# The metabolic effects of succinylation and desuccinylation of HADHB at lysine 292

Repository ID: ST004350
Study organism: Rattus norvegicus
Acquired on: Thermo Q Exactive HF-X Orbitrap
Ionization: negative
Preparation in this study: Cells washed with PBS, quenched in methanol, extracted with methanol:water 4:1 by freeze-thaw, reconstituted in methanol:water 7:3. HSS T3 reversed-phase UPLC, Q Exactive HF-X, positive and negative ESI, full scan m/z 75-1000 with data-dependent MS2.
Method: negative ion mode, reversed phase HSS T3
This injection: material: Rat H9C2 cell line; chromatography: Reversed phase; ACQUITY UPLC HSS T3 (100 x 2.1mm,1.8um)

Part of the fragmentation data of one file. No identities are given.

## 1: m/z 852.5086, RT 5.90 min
LESS ABUNDANT (8-33%): [301.027	283.262	255.232	96.959	116.927	61.987	75.075	63.962]
ABUNDANT (>33%): [78.958	79.956	96.968	152.995]

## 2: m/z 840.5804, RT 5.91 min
LESS ABUNDANT (8-33%): [152.995	283.262	301.011	168.043	304.238	96.968	116.927	281.246	393.663	584.811	301.044	661.370	69.033	243.220	64.882]
ABUNDANT (>33%): [78.958	255.232	303.232	59.013	279.232]

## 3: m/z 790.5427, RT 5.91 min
LOW ABUNDANCE (<8%): [278.233	192.820	79.973]
LESS ABUNDANT (8-33%): [116.927	253.217	301.005	59.013	283.262	168.043	281.246	96.969	241.012	575.037	203.222	417.034	375.227]
ABUNDANT (>33%): [78.958	255.231	152.995]

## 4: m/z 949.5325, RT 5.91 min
LOW ABUNDANCE (<8%): [408.013	346.054	134.046	603.322	452.974	69.981	77.928]
LESS ABUNDANT (8-33%): [152.994	96.968	301.022	158.923	283.262	116.927	241.012	339.077]
ABUNDANT (>33%): [78.958]

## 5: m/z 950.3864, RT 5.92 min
LOW ABUNDANCE (<8%): [300.999	116.927	134.046	346.054	408.013	272.958	603.322	208.037	683.281	191.007	135.054	659.948	163.076	96.959	258.159]
LESS ABUNDANT (8-33%): [339.077	158.925	96.968	283.262	241.012	152.995]
ABUNDANT (>33%): [78.958]

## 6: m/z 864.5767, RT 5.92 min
LESS ABUNDANT (8-33%): [116.927	301.016	283.267	241.012	96.968	61.987	429.082	85.023]
ABUNDANT (>33%): [78.958	255.233	152.995]

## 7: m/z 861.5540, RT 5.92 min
LESS ABUNDANT (8-33%): [281.246	96.968	116.927	301.039	279.232	300.999	284.268	373.137	280.236	190.818	80.964	74.992	541.780	125.141	255.232	71.013	64.939]
ABUNDANT (>33%): [78.958	283.263	152.994	241.012]

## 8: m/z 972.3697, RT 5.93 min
LOW ABUNDANCE (<8%): [134.046	116.927	272.953	346.054	283.262	625.319	191.013	708.117	255.232	214.174	140.848	256.238	90.050	90.057]
LESS ABUNDANT (8-33%): [152.995	301.027	158.925	339.077	96.968	408.013]
ABUNDANT (>33%): [78.958]

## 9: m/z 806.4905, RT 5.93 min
LOW ABUNDANCE (<8%): [281.246	253.217	284.268	391.226	171.004	96.959	83.049	140.011	80.964	193.194	168.043	173.993]
LESS ABUNDANT (8-33%): [59.013	96.968	285.207	116.927	300.999	256.238	301.039]
ABUNDANT (>33%): [255.232	78.958	152.995	283.263]

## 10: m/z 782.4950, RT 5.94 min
LOW ABUNDANCE (<8%): [256.238	391.226	424.764	254.786]
LESS ABUNDANT (8-33%): [96.968	303.232	283.267	301.033	59.013	116.928]
ABUNDANT (>33%): [255.232	78.958	152.994]

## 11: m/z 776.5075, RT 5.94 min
LOW ABUNDANCE (<8%): [116.927	301.005	725.168	96.968	450.285	224.070	143.045	70.040]
LESS ABUNDANT (8-33%): [152.995	281.246	283.262	255.232	59.013	210.156	253.144	168.043]
ABUNDANT (>33%): [209.152	78.958]

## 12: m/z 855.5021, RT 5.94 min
LOW ABUNDANCE (<8%): [532.875	80.965	69.033]
LESS ABUNDANT (8-33%): [411.306	301.016	241.012	255.232	283.262	96.959	303.232	113.105	116.928]
ABUNDANT (>33%): [78.958	152.994	96.968]

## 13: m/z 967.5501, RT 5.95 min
LOW ABUNDANCE (<8%): [464.308	471.259	532.453	501.142	207.795	686.340	334.381]
LESS ABUNDANT (8-33%): [554.242	411.306	281.246	301.011	96.968	283.262	241.012	152.995	553.249	536.232	535.233	517.223	412.311	555.252	537.246	116.927	532.268]
ABUNDANT (>33%): [78.958]

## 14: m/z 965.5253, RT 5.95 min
LOW ABUNDANCE (<8%): [412.248	433.283	469.267	513.256	498.216	128.035	508.779	143.045	423.920	182.117	554.396	96.959]
LESS ABUNDANT (8-33%): [516.214	116.927	96.968	411.306	554.242	152.995	301.011	241.012	412.311	536.232	517.223	283.262	553.151]
ABUNDANT (>33%): [553.250	78.958	535.235]

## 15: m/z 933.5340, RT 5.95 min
LOW ABUNDANCE (<8%): [78.958	506.324	282.252	347.287	224.067	508.335	152.995	346.281	413.311]
LESS ABUNDANT (8-33%): [281.247	412.310	283.262]
ABUNDANT (>33%): [411.306]

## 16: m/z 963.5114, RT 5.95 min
LOW ABUNDANCE (<8%): [301.033	551.215	569.934	96.968	241.012	551.925	321.036	466.410	534.211	312.296	492.113	99.924	573.471	96.959	89.962]
LESS ABUNDANT (8-33%): [412.310	152.995	283.262	311.291]
ABUNDANT (>33%): [116.927	411.306	78.958]

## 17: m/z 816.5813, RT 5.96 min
LOW ABUNDANCE (<8%): [413.310	303.232	280.236	96.968	565.967	168.043	521.646	125.906]
LESS ABUNDANT (8-33%): [59.013	152.995	412.311	301.027	411.306	281.251]
ABUNDANT (>33%): [279.231	78.958	255.233]

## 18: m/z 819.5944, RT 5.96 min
LOW ABUNDANCE (<8%): [78.958	281.246	152.995	301.005	343.265]
LESS ABUNDANT (8-33%): [412.310	408.287]
ABUNDANT (>33%): [407.279	411.306]

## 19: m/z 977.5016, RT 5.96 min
LOW ABUNDANCE (<8%): [300.999	546.193	548.185	283.262	284.268	96.959]
LESS ABUNDANT (8-33%): [501.178	154.904	412.302	96.968	545.180	116.927	87.007]
ABUNDANT (>33%): [411.306	78.958	547.197	565.210	152.995]

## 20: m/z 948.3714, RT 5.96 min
LOW ABUNDANCE (<8%): [295.264	535.872	339.077	296.268	116.927	512.234	241.012	522.325	283.262	301.039	158.925	324.799	272.958	347.287	413.310	309.811	511.227	300.999	295.225	408.013	514.243	346.061	134.046	456.838	296.230	97.106	533.271	249.149	141.183]
LESS ABUNDANT (8-33%): [412.311	297.246	152.995	96.968	513.231]
ABUNDANT (>33%): [411.306	78.958]

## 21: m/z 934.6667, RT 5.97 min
LOW ABUNDANCE (<8%): [284.269	224.070	347.286	78.958	281.247	413.312	152.994]
LESS ABUNDANT (8-33%): [412.310	508.337]
ABUNDANT (>33%): [411.306	283.262]

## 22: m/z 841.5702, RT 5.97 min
LOW ABUNDANCE (<8%): [374.316	61.987]
LESS ABUNDANT (8-33%): [152.995	413.310	96.968	301.039	241.012	59.013	300.999	408.278	303.232	342.121	196.038	605.731	281.246]
ABUNDANT (>33%): [411.305	407.279	78.958	412.310]

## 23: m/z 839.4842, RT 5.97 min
LOW ABUNDANCE (<8%): [301.005	303.232	96.969	301.039	61.987	831.558	168.801	269.800	431.757	794.801	141.053	59.008	73.056]
LESS ABUNDANT (8-33%): [78.958	412.310	152.995]
ABUNDANT (>33%): [411.306]

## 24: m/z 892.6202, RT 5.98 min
LOW ABUNDANCE (<8%): [412.310	466.336	140.011	152.995	214.049]
LESS ABUNDANT (8-33%): [480.305	411.306	78.958	196.038	284.268]
ABUNDANT (>33%): [283.262]

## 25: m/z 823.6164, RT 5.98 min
LESS ABUNDANT (8-33%): [412.311]
ABUNDANT (>33%): [411.306]

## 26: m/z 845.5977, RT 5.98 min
LOW ABUNDANCE (<8%): [347.286	414.268	348.297	301.027]
LESS ABUNDANT (8-33%): [412.310	845.609	433.283]
ABUNDANT (>33%): [411.306]

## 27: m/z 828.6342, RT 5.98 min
LOW ABUNDANCE (<8%): [416.321	78.958	349.297	152.995	348.290	301.022]
LESS ABUNDANT (8-33%): [411.306]
ABUNDANT (>33%): [413.310	414.313	412.311	415.320]

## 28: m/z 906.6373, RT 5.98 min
LOW ABUNDANCE (<8%): [494.232	224.070	256.236	347.288	152.995	471.256]
LESS ABUNDANT (8-33%): [412.311	78.958	480.303]
ABUNDANT (>33%): [411.306	255.232]

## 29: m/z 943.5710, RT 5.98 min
LOW ABUNDANCE (<8%): [413.309	280.862	530.952	514.256	283.262	509.297	301.005	255.232	531.359	301.044]
LESS ABUNDANT (8-33%): [513.255	529.941	412.310	281.246	532.273	152.994	116.927]
ABUNDANT (>33%): [96.968	531.267	78.958	411.306]

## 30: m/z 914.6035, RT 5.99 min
LOW ABUNDANCE (<8%): [140.010	152.995	502.204	214.049	501.202	290.088	411.306	301.033	481.312]
LESS ABUNDANT (8-33%): [480.306	78.958	196.038	87.007	284.268	503.195]
ABUNDANT (>33%): [283.262]
